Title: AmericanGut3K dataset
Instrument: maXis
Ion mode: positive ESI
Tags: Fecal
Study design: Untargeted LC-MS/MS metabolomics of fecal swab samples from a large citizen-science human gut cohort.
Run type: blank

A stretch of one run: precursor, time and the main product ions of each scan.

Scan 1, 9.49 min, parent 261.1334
peak_mz;relative abundance
90.9674;0.038
118.0773;0.055
118.9275;0.038
175.0638;0.144
176.0665;0.039
188.0710;0.030
261.1313;1.000

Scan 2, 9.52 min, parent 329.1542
peak_mz;relative abundance
144.0657;0.250
158.9632;0.289
160.0827;0.421
164.1139;0.382
204.0795;0.342
259.8813;0.276
263.8900;0.316
272.9648;0.303
288.0703;0.565
327.1934;0.737
327.2198;1.000

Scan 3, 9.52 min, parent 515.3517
peak_mz;relative abundance
139.9832;0.868
179.0846;0.632
180.8752;0.579
181.9470;0.711
190.8991;0.921
205.1152;0.842
256.2536;1.000
257.2795;0.842
291.8281;0.632
292.1076;0.816
304.9536;0.684
331.1739;0.447
342.1857;0.447
347.2226;0.684
390.7488;0.553
452.9477;0.579
457.9996;0.553
469.1383;0.526
469.3138;0.421
470.2840;0.500
480.2704;0.500
496.3959;0.605
512.3093;0.737
512.3822;0.658
512.4399;0.579
513.3018;0.842
513.5065;0.789

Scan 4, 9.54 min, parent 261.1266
peak_mz;relative abundance
130.0684;0.069
147.0712;0.050
164.8134;0.039
175.0625;0.085
215.8829;0.048
218.1024;0.064
244.1756;0.053
261.1306;1.000

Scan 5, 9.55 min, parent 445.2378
peak_mz;relative abundance
101.0972;0.072
107.9566;0.036
139.0792;0.046
176.0323;0.058
216.9190;0.054
305.3034;0.052
345.1877;0.044
399.2421;0.217
429.3817;0.036
443.2155;0.091
443.2947;0.338
443.3341;0.471
443.7344;0.034
445.2426;1.000

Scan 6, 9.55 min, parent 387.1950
peak_mz;relative abundance
87.0468;0.049
150.1410;0.061
155.0833;0.056
225.0366;0.028
264.0249;0.044
299.0694;0.059
321.3306;0.034
340.3568;0.029
341.1946;0.232
341.2338;0.038
371.2299;0.043
385.2570;0.304
385.2950;0.185
387.1993;1.000

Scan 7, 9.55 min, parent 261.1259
peak_mz;relative abundance
90.1138;0.714
90.9808;1.000
146.0610;0.595
188.0764;0.905
190.9731;0.643
206.1201;0.619
259.0928;0.643

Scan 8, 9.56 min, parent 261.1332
peak_mz;relative abundance
135.1016;0.039
139.1099;0.037
175.0625;0.119
176.0694;0.052
188.0743;0.047
203.1358;0.040
220.1232;0.035
220.1678;0.045
231.0286;0.044
244.1213;0.030
261.1316;1.000

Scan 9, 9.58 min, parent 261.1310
peak_mz;relative abundance
175.0610;0.161
188.0635;0.085
189.0710;0.065
200.0730;0.054
232.0373;0.078
261.1317;1.000

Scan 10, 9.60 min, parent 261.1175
peak_mz;relative abundance
90.9763;0.319
147.0678;0.486
149.0586;0.403
175.0670;1.000
176.0893;0.236
202.1037;0.236

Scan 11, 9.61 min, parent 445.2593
peak_mz;relative abundance
239.1782;0.094
277.0874;0.123
305.1572;0.143
341.2007;0.128
383.8236;0.084
385.3249;0.143
399.2359;0.493
403.7719;0.094
415.8891;0.098
425.3055;0.113
427.2137;0.118
431.2456;0.138
431.4433;0.217
443.1360;0.108
443.3313;1.000

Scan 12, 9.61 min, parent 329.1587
peak_mz;relative abundance
124.0925;0.079
125.0520;0.055
159.9705;0.055
160.9147;0.035
163.1474;0.048
187.0356;0.055
207.1200;0.061
213.0255;0.046
235.8954;0.050
248.8667;0.039
282.8970;0.037
283.1426;0.035
286.9988;0.085
289.1577;0.052
312.0271;0.076
327.3935;0.059
329.1570;1.000

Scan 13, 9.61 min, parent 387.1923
peak_mz;relative abundance
100.0769;0.122
126.0829;0.257
150.9298;0.155
157.1006;0.263
168.0766;0.176
244.1231;0.108
283.1513;0.149
287.1456;0.216
303.1956;0.128
314.2766;0.223
319.2010;0.122
322.3225;0.176
341.1968;0.500
341.2273;0.176
361.0708;0.230
371.2461;0.311
385.2664;1.000
385.3475;0.115

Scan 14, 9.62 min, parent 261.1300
peak_mz;relative abundance
90.9761;0.028
180.8750;0.034
220.1362;0.048
261.1308;1.000

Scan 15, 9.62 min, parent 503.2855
peak_mz;relative abundance
107.9684;0.056
175.1352;0.066
236.0023;0.038
246.1282;0.058
254.9516;0.040
284.2953;0.044
286.8068;0.070
300.2845;0.048
387.2085;0.038
399.2362;0.183
415.2273;0.034
445.3329;0.050
456.2061;0.034
457.2789;0.211
500.4431;0.036
500.9464;0.034
501.3339;0.319
503.2833;1.000

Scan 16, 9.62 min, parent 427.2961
peak_mz;relative abundance
117.0923;1.000
132.1034;0.466
169.0842;0.345
174.0974;0.293
260.9983;0.276
271.1504;0.345
277.2120;0.328
285.1349;0.293
335.2120;0.276
424.2943;0.345
425.2285;0.741
425.2865;0.448
425.3670;0.897

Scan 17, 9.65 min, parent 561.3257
peak_mz;relative abundance
103.0744;0.032
117.0938;0.061
168.0778;0.032
177.1194;0.052
205.1041;0.038
222.9715;0.031
235.1651;0.040
240.9913;0.033
251.0592;0.031
258.7671;0.056
266.0740;0.031
282.2510;0.041
282.2820;0.231
283.2864;0.031
291.8286;0.031
294.2741;0.032
299.2909;0.041
310.3187;0.072
311.1337;0.032
311.3171;0.034
323.1205;0.032
327.8795;0.053
379.0008;0.042
391.0131;0.032
399.1799;0.031
457.2742;0.040
464.1146;0.031
484.3986;0.031
515.1993;0.031
516.3135;0.034
536.3535;0.040
536.8616;0.033
559.1494;0.037
559.3796;0.899
559.5190;0.340
561.3244;1.000

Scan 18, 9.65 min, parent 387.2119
peak_mz;relative abundance
137.1320;0.096
169.0924;0.082
177.1059;0.079
254.1897;0.076
284.1563;0.100
327.1814;0.065
328.0416;0.079
331.8112;0.086
339.2032;0.058
341.1896;0.368
347.0343;0.069
367.2379;0.055
385.1930;0.100
385.2155;0.144
385.2559;1.000

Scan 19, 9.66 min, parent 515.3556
peak_mz;relative abundance
135.1166;0.034
178.8786;0.035
190.9028;0.056
191.9018;0.029
225.0419;0.025
249.0955;0.030
255.2517;0.032
256.2527;0.019
274.2759;0.019
283.2596;0.044
304.9758;0.030
332.9748;0.032
349.8531;0.026
361.7594;0.026
390.7563;0.036
411.2435;0.030
443.9536;0.034
455.0247;0.022
503.0891;0.036
509.1224;0.023
512.3738;0.023
512.3983;0.038
512.5206;0.070
513.3206;0.018
513.3801;0.057
513.5045;0.048
515.3541;1.000

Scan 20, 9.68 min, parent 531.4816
peak_mz;relative abundance
119.0890;0.061
186.1631;0.061
192.9064;0.072
193.0857;0.074
196.8418;0.056
196.8620;0.056
198.0445;0.043
206.8980;0.036
237.0724;0.049
255.2338;0.063
284.8168;0.105
296.2907;0.052
322.8177;0.063
390.1260;0.045
441.2115;0.094
445.3055;0.054
462.4335;0.081
462.9559;0.058
529.2842;0.067
529.3180;0.072
529.3848;0.105
531.4835;1.000

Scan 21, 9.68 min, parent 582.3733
peak_mz;relative abundance
80.9475;0.172
83.0866;0.231
87.0464;0.523
89.0619;0.261
131.0873;0.209
249.1919;0.142
261.2228;0.209
262.1745;0.209
280.2825;0.179
283.2603;0.216
295.3095;0.149
308.0474;0.164
310.3125;0.276
311.2995;0.187
333.2058;0.366
415.9359;0.157
495.5221;0.164
501.3902;0.164
511.2935;0.246
543.0283;0.142
564.5783;0.194
579.3066;0.164
579.3520;0.142
579.5801;0.358
579.8883;0.224
580.2523;0.157
580.3755;0.209
580.4866;0.299
580.6068;0.351
582.3659;1.000

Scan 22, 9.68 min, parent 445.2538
peak_mz;relative abundance
163.1487;0.235
183.0645;0.176
201.9205;0.165
208.0323;0.229
237.1118;0.171
274.7283;0.188
281.0547;0.123
295.0038;0.100
321.2466;0.141
321.9340;0.153
355.0987;0.165
377.1497;0.247
383.9674;0.118
391.2782;0.123
393.2745;0.182
397.1447;0.118
399.2321;0.206
400.2404;0.129
424.1894;0.118
442.4339;0.112
443.3055;1.000
443.3343;0.794

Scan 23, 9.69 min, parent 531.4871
peak_mz;relative abundance
87.0485;0.057
122.0385;0.097
140.0689;0.036
195.0080;0.032
206.8786;0.043
208.9082;0.054
252.8682;0.029
273.7782;0.041
278.2467;0.077
310.1378;0.045
314.1852;0.039
328.2013;0.063
343.8168;0.052
399.3031;0.068
459.2761;0.039
490.8102;0.029
507.3434;0.047
529.3806;0.048
529.5213;0.029
531.4897;1.000

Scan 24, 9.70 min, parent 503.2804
peak_mz;relative abundance
89.0567;0.089
109.1008;0.043
149.0007;0.067
184.8980;0.075
191.1024;0.056
192.1541;0.086
219.0460;0.067
284.9853;0.081
313.1970;0.067
313.2677;0.054
321.1196;0.056
333.1569;0.054
340.1332;0.094
376.9688;0.056
399.2380;0.059
400.2271;0.073
423.1861;0.067
437.2023;0.083
457.2784;0.234
500.2456;0.048
501.3747;0.306
503.2874;1.000

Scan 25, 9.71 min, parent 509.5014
peak_mz;relative abundance
82.9440;0.034
89.0632;0.061
157.1286;0.037
166.0975;0.035
177.1117;0.041
185.9422;0.038
199.0590;0.047
215.1758;0.058
226.2206;0.086
227.2238;0.063
253.2650;0.090
254.0869;0.038
254.2500;0.562
255.2509;0.138
261.1721;0.038
271.2442;0.047
271.2742;0.167
281.3026;0.070
282.2813;0.602
283.2781;0.144
299.3090;0.032
300.2983;0.037
311.1766;0.055
315.0077;0.035
327.3496;0.043
361.3367;0.041
381.1658;0.037
385.2263;0.034
402.9053;0.037
423.8400;0.037
427.0826;0.046
456.2609;0.043
464.8273;0.049
503.8170;0.038
507.3263;0.101
509.5087;1.000

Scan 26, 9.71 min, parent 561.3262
peak_mz;relative abundance
96.1028;0.026
117.0930;0.034
124.0950;0.044
155.1115;0.029
164.9274;0.052
175.1414;0.037
184.0849;0.044
193.0847;0.028
232.1654;0.029
268.1295;0.053
272.1806;0.044
282.2812;0.169
299.3051;0.041
310.3167;0.076
311.3224;0.032
332.3459;0.037
342.7727;0.047
361.0830;0.034
448.0844;0.034
457.2472;0.032
459.2799;0.049
490.9732;0.034
513.2359;0.028
513.2585;0.041
513.3795;0.036
515.3096;0.060
527.4631;0.071
558.0541;0.042
558.2855;0.041
559.2844;0.113
559.3776;0.746
559.5211;0.246
561.3248;1.000

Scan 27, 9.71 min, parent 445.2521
peak_mz;relative abundance
107.9677;0.489
132.9903;0.259
149.0150;0.185
168.0791;0.252
183.0654;0.141
206.1366;0.133
225.0408;0.155
258.0344;0.141
291.2157;0.141
295.1805;0.163
316.9715;0.133
359.0318;0.341
362.0381;0.178
397.3913;0.185
399.0056;0.215
399.2438;0.178
400.2512;0.126
407.0030;0.193
438.2623;0.126
442.9789;0.185
443.2257;0.304
443.2587;0.318
443.2971;0.903
443.3337;1.000

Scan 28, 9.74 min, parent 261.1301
peak_mz;relative abundance
90.9763;0.080
121.0536;0.061
147.0622;0.077
175.0754;0.068
261.1324;1.000

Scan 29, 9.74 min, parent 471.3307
peak_mz;relative abundance
122.0946;0.050
159.1173;0.030
227.7589;0.041
242.9666;0.036
279.1789;0.039
307.1157;0.047
354.9908;0.041
399.0649;0.033
405.0087;0.047
406.3310;0.028
422.9464;0.038
425.2630;0.038
426.3443;0.033
468.3987;0.099
469.2090;0.045
469.3857;0.031
469.4660;0.045
471.3296;1.000

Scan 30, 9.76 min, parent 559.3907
peak_mz;relative abundance
87.0452;0.298
88.9381;0.036
116.0786;0.039
117.0952;0.044
123.0864;0.041
130.9889;0.039
157.1226;0.079
190.9028;0.052
191.9105;0.048
197.1149;0.043
203.1148;0.036
204.1332;0.126
208.9100;0.038
223.1371;0.043
225.0603;0.039
230.9882;0.048
240.9767;0.036
245.1729;0.044
262.1263;0.044
273.2043;0.048
285.0120;0.036
309.1967;0.038
328.2097;0.048
328.8642;0.048
387.1525;0.043
387.2388;0.041
425.0648;0.054
457.2911;0.066
473.2310;0.046
515.3151;0.092
516.3290;0.084
517.3258;0.048
556.3622;0.095
557.3679;0.090
557.4222;0.048
559.3831;1.000

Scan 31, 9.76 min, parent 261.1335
peak_mz;relative abundance
90.9775;0.082
175.0717;0.108
177.0658;0.054
231.0344;0.142
261.1310;1.000

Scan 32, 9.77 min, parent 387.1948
peak_mz;relative abundance
80.9482;0.030
109.1046;0.063
118.0366;0.040
133.0838;0.036
137.0529;0.034
222.0773;0.031
283.1547;0.027
311.2198;0.026
341.1669;0.034
341.1961;0.070
342.1988;0.029
385.2568;0.278
387.2001;1.000

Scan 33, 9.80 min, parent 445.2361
peak_mz;relative abundance
147.0384;0.032
175.1364;0.042
189.1661;0.039
225.0447;0.042
277.0323;0.055
279.0753;0.042
285.1291;0.047
340.9915;0.034
341.1888;0.034
343.1414;0.037
349.2942;0.047
355.2746;0.040
399.2411;0.106
400.2325;0.027
400.9552;0.034
400.9938;0.032
424.9858;0.032
443.1784;0.030
443.2972;0.233
443.3376;0.134
445.2410;1.000

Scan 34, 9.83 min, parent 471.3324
peak_mz;relative abundance
86.0950;0.023
91.9825;0.028
100.1229;0.022
102.1296;0.024
132.1005;0.023
133.9958;0.026
136.9818;0.024
150.9349;0.023
201.9382;0.016
211.0375;0.018
231.1696;0.037
232.8989;0.029
284.1763;0.022
286.8226;0.027
293.1850;0.022
299.1490;0.023
305.0671;0.024
307.9492;0.015
320.9892;0.027
368.8355;0.025
393.2707;0.022
406.3285;0.025
411.2800;0.019
412.9341;0.029
423.3323;0.027
435.0847;0.021
469.2540;0.024
469.3148;0.030
469.3495;0.049
469.4403;0.025
471.3286;1.000

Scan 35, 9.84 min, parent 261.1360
peak_mz;relative abundance
90.9731;0.068
107.0634;0.024
153.1266;0.018
161.0989;0.034
174.0612;0.023
176.0677;0.033
235.1264;0.029
256.8751;0.048
259.1535;0.024
259.2489;0.024
261.1328;1.000

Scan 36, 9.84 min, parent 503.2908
peak_mz;relative abundance
82.9468;0.043
118.0852;0.035
167.0386;0.040
170.9337;0.049
205.1334;0.031
208.2057;0.049
226.9477;0.043
228.0944;0.043
266.9934;0.047
269.0018;0.045
275.0464;0.035
286.8188;0.047
312.0427;0.038
320.8557;0.042
352.9957;0.071
399.2314;0.038
433.2527;0.045
457.2806;0.123
458.2997;0.062
497.0195;0.036
501.1954;0.031
501.3231;0.090
501.4549;0.057
503.2838;1.000

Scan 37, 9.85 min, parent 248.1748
peak_mz;relative abundance
80.9495;0.080
107.0569;0.034
124.0641;0.035
124.0878;1.000
125.0881;0.134
134.0616;0.028
148.0804;0.024
165.1157;0.068
166.1180;0.029

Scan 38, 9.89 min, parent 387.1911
peak_mz;relative abundance
80.9504;0.246
137.0593;0.403
154.9884;0.167
156.0409;0.176
175.1506;0.176
184.9807;0.386
221.0431;0.219
295.1894;0.140
330.1115;0.193
338.3426;0.263
341.1954;0.877
342.2060;0.202
342.7684;0.193
385.1732;0.167
385.2538;1.000

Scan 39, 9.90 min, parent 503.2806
peak_mz;relative abundance
80.9382;0.027
113.0953;0.031
166.8493;0.027
167.9175;0.027
171.0627;0.032
226.9525;0.038
239.0922;0.037
255.2048;0.031
284.8004;0.045
286.7842;0.049
302.9856;0.024
333.8343;0.034
334.8865;0.041
336.9747;0.044
350.1984;0.027
388.0869;0.047
415.2198;0.031
437.1964;0.024
438.1918;0.030
443.2238;0.044
457.2695;0.114
459.2806;0.030
468.9237;0.024
500.5154;0.025
501.3372;0.073
501.3694;0.109
503.2854;1.000

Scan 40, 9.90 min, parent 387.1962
peak_mz;relative abundance
82.9455;0.030
111.0794;0.045
168.0773;0.039
178.1175;0.041
225.0994;0.033
228.1551;0.048
267.1565;0.033
313.8316;0.029
326.2121;0.041
341.1508;0.038
341.1920;0.229
385.2556;0.321
387.1960;1.000
